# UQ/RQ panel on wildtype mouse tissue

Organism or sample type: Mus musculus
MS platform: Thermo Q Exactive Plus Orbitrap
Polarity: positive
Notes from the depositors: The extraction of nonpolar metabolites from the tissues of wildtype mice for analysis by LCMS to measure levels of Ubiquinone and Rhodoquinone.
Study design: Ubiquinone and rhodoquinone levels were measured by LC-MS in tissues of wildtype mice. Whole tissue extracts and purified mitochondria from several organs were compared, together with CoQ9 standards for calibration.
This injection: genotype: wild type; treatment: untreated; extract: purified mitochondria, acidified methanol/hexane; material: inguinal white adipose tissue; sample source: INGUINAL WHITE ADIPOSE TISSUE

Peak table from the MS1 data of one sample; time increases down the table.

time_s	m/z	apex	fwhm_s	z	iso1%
272	742.602	4.9e4	4	-	-
272	727.607	4.7e4	8	-	-
272	828.657	4.6e4	6	-	-
272	884.693	4.4e4	8	-	-
272	933.685	4.4e4	7	-	-
272	990.767	4.4e4	3	-	-
272	935.717	4.2e4	4	-	-
272	626.565	4.2e4	8	-	-
272	825.670	4.1e4	7	-	-
272	946.753	4.0e4	7	-	-
272	668.611	4.0e4	4	-	-
272	902.658	4.0e4	2	-	-
272	996.801	3.9e4	4	-	-
272	795.695	3.8e4	3	-	-
272	846.630	3.7e4	5	-	-
272	970.751	3.6e4	10	-	-
272	812.504	3.6e4	3	-	-
272	686.188	3.3e4	4	1	68
272	901.671	3.2e4	6	-	-
272	848.623	3.0e4	3	-	-
272	929.712	3.0e4	6	-	-
272	613.519	2.9e4	12	-	-
272	875.636	2.8e4	8	-	-
272	931.703	2.7e4	9	-	-
272	619.543	2.6e4	7	-	-
272	780.527	2.5e4	6	1	65
272	988.733	2.2e4	8	1	92
273	885.704	5.6e4	17	-	-
273	777.533	5.5e4	2	-	-
273	916.686	5.4e4	3	-	-
273	754.647	5.2e4	5	-	-
273	645.346	5.1e4	2	-	-
273	756.612	5.0e4	3	-	-
273	761.590	4.9e4	9	-	-
273	710.644	4.9e4	5	-	-
273	872.748	4.6e4	7	-	-
273	724.639	4.6e4	8	-	-
273	826.676	4.6e4	6	-	-
273	745.445	4.3e4	4	-	-
273	640.578	4.2e4	8	-	-
